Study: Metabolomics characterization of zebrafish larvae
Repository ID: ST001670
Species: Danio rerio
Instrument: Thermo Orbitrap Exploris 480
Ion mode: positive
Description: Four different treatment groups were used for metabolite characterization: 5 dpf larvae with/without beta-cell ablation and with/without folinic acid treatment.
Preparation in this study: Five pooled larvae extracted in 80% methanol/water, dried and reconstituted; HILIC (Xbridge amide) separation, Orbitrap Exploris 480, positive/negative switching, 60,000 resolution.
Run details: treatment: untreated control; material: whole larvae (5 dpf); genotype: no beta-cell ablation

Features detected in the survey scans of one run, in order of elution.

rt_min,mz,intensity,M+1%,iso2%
6.29,318.202,1.9e5,-,-
6.29,306.049,1.8e5,-,-
6.29,272.186,1.6e5,-,-
6.29,188.128,1.6e5,-,-
6.29,439.292,1.1e5,-,-
6.29,94.045,8.8e4,-,-
6.30,294.145,3.5e5,-,-
6.30,229.182,3.4e5,-,-
6.30,397.129,2.0e5,-,-
6.30,459.282,1.4e5,-,-
6.30,364.142,9.1e4,-,-
6.32,202.038,4.8e5,-,-
6.32,328.223,3.2e5,16,-
6.32,292.129,1.6e5,-,-
6.32,252.123,1.2e5,-,-
6.32,410.129,1.1e5,-,-
6.32,155.054,8.1e4,-,-
6.32,347.268,8.0e4,-,-
6.32,341.353,7.9e4,-,-
6.32,221.096,7.6e4,-,-
6.32,361.139,6.9e4,-,-
6.33,213.116,3.7e5,20,-
6.33,210.134,2.6e5,-,-
6.33,355.369,2.2e5,23,-
6.33,251.106,1.3e5,-,-
6.33,296.158,1.3e5,-,-
6.33,199.144,9.9e4,-,-
6.33,323.181,8.3e4,-,-
6.34,112.051,4.8e5,-,-
6.34,274.101,2.5e5,16,-
6.34,546.488,2.5e5,40,-
6.34,385.245,8.4e4,-,-
6.34,182.190,7.7e4,-,-
6.35,363.166,5.8e5,19,-
6.35,165.051,5.3e5,-,-
6.35,389.149,3.0e5,20,-
6.35,403.198,2.2e5,-,-
6.35,315.128,2.1e5,-,-
6.35,314.207,1.8e5,-,-
6.35,245.177,1.2e5,-,-
6.35,290.171,1.0e5,-,-
6.35,183.061,9.6e4,-,-
6.35,429.100,9.6e4,-,-
6.35,411.131,9.3e4,-,-
6.35,361.152,8.2e4,-,-
6.35,283.140,8.2e4,-,-
6.35,156.636,7.4e4,-,-
6.35,271.090,6.9e4,-,-
6.35,272.122,6.6e4,-,-
6.36,174.185,3.6e5,-,-
6.36,270.120,1.9e5,-,-
6.36,280.129,1.4e5,-,-
6.36,305.113,1.0e5,-,-
6.36,274.238,9.1e4,-,-
6.36,304.212,9.0e4,-,-
6.36,219.134,8.6e4,-,-
6.37,249.108,9.3e4,-,-
6.37,283.129,8.7e4,-,-
6.38,258.124,4.2e5,14,-
6.38,202.021,2.1e5,-,-
6.38,227.070,1.1e5,-,-
6.38,159.092,6.7e4,-,-
6.38,102.034,6.4e4,-,-
6.39,229.111,3.9e5,-,-
6.39,245.092,2.7e5,-,-
6.39,276.070,2.7e5,12,-
6.39,345.192,1.0e5,-,-
6.39,167.011,1.0e5,-,-
6.39,285.156,1.0e5,-,-
6.39,307.096,8.7e4,-,-
6.39,284.100,7.4e4,-,-
6.41,337.143,1.9e5,-,-
6.41,429.271,1.3e5,23,-
6.41,186.058,1.2e5,-,-
6.41,248.097,1.0e5,-,-
6.41,152.047,9.3e4,-,-
6.41,359.229,9.1e4,-,-
6.42,136.062,4.1e5,8,-
6.42,156.152,1.9e5,-,-
6.42,237.123,1.8e5,-,-
6.42,246.124,1.0e5,-,-
6.42,162.046,1.0e5,-,-
6.42,86.096,8.1e4,-,-
6.42,243.047,7.0e4,-,-
6.42,200.997,6.6e4,-,-
6.43,181.028,4.8e5,8,-
6.43,140.002,3.6e5,-,-
6.43,328.134,1.3e5,-,-
6.43,158.012,1.2e5,-,-
6.43,306.153,7.1e4,-,-
6.43,288.142,7.0e4,-,-
6.44,259.086,4.8e5,13,-
6.44,214.163,2.2e5,-,-
6.44,264.090,6.4e4,-,-
6.45,404.145,9.7e4,-,-
6.45,304.082,8.8e4,-,-
6.45,153.139,7.3e4,-,-
6.46,227.064,1.6e5,-,-
6.46,302.196,1.5e5,-,-
6.46,209.104,1.2e5,-,-
6.47,252.073,4.9e5,10,-
6.47,300.075,3.2e5,-,-
6.47,305.092,1.7e5,-,-
6.47,307.044,1.5e5,-,-
6.47,159.146,1.4e5,-,-
6.47,145.047,1.1e5,-,-
6.47,234.062,1.1e5,-,-
6.47,273.102,8.9e4,-,-
6.47,159.028,7.2e4,-,-
6.49,189.087,5.3e5,9,-
6.49,302.150,5.2e5,17,-
6.49,278.093,3.5e5,-,-
6.49,198.105,2.8e5,-,-
6.49,252.109,2.5e5,-,-
6.49,359.125,1.6e5,19,-
6.49,312.061,8.4e4,-,-
6.49,206.067,6.4e4,-,-
6.50,200.049,6.0e5,-,-
6.50,244.108,5.2e5,12,-
6.50,348.104,4.5e5,15,-
6.50,220.087,4.4e5,-,-
6.50,300.116,1.6e5,-,-
6.50,187.108,1.0e5,-,-
6.50,210.103,7.4e4,-,-
6.50,268.090,6.9e4,-,-
6.50,298.249,6.5e4,-,-
6.51,178.123,7.5e4,-,-
6.52,420.138,1.8e5,21,-
6.52,442.120,1.6e5,-,-
6.52,447.136,1.1e5,-,-
6.52,149.628,7.5e4,-,-
6.52,255.097,6.8e4,-,-
6.52,298.114,6.7e4,-,-
6.53,314.161,3.2e5,21,-
6.53,244.129,1.5e5,-,-
6.53,129.066,1.2e5,-,-
6.53,102.128,8.9e4,-,-
6.54,186.112,2.0e5,-,-
6.54,197.115,1.4e5,-,-
6.54,210.110,1.2e5,-,-
6.54,425.154,1.1e5,-,-
6.54,300.181,8.4e4,-,-
6.54,379.147,6.8e4,-,-
6.54,294.145,6.8e4,-,-
6.55,168.052,6.0e5,-,-
6.55,153.054,5.4e5,6,-
6.55,175.042,2.5e5,-,-
6.55,124.087,2.4e5,-,-
6.55,273.121,2.0e5,-,-
6.55,265.075,2.0e5,-,-
6.55,246.145,1.5e5,-,-
6.55,163.109,1.3e5,-,-
6.55,210.062,1.2e5,-,-
6.55,196.021,1.1e5,-,-
6.55,153.041,1.0e5,-,-
6.55,268.129,8.6e4,-,-
6.55,287.111,7.1e4,-,-
6.55,400.118,6.8e4,-,-
6.55,506.207,6.6e4,-,-
6.57,162.059,3.3e5,-,-
6.57,295.103,7.7e4,-,-
6.58,760.223,1.2e5,-,-
6.58,279.180,1.1e5,-,-
6.58,184.046,8.8e4,-,-
6.59,190.013,3.8e5,7,-
6.59,244.154,3.6e5,13,-
6.59,357.177,2.7e5,-,-
6.59,219.134,1.6e5,-,-
6.59,152.050,1.5e5,-,-
6.59,655.182,1.2e5,41,-
6.59,175.036,8.8e4,-,-
6.59,170.129,7.6e4,-,-
6.60,387.112,5.3e5,25,-
6.60,194.118,1.9e5,-,-
6.60,526.153,1.6e5,-,-
6.60,394.197,7.3e4,-,-
6.60,192.138,6.6e4,-,-
6.61,202.034,3.8e5,-,-
6.61,345.102,3.2e5,18,-
6.61,154.138,2.9e5,-,-
6.61,88.076,2.4e5,-,-
6.61,235.108,2.0e5,17,-
6.61,203.086,1.3e5,-,-
6.61,218.081,1.2e5,-,-
6.61,258.108,1.1e5,-,-
6.61,343.086,9.9e4,-,-
6.61,283.129,8.3e4,-,-
6.61,283.160,8.2e4,-,-
6.62,356.147,6.8e5,18,-
6.62,411.125,2.9e5,15,-
6.62,526.176,2.5e5,29,-
6.63,213.187,2.0e5,-,-
6.63,249.061,7.8e4,-,-
6.63,289.176,6.8e4,-,-
6.64,282.156,6.8e5,-,-
6.64,157.076,6.4e5,12,-
6.64,402.130,6.2e5,22,-
6.64,158.084,4.3e5,-,-
6.64,219.076,3.0e5,-,-
6.64,160.076,1.3e5,-,-
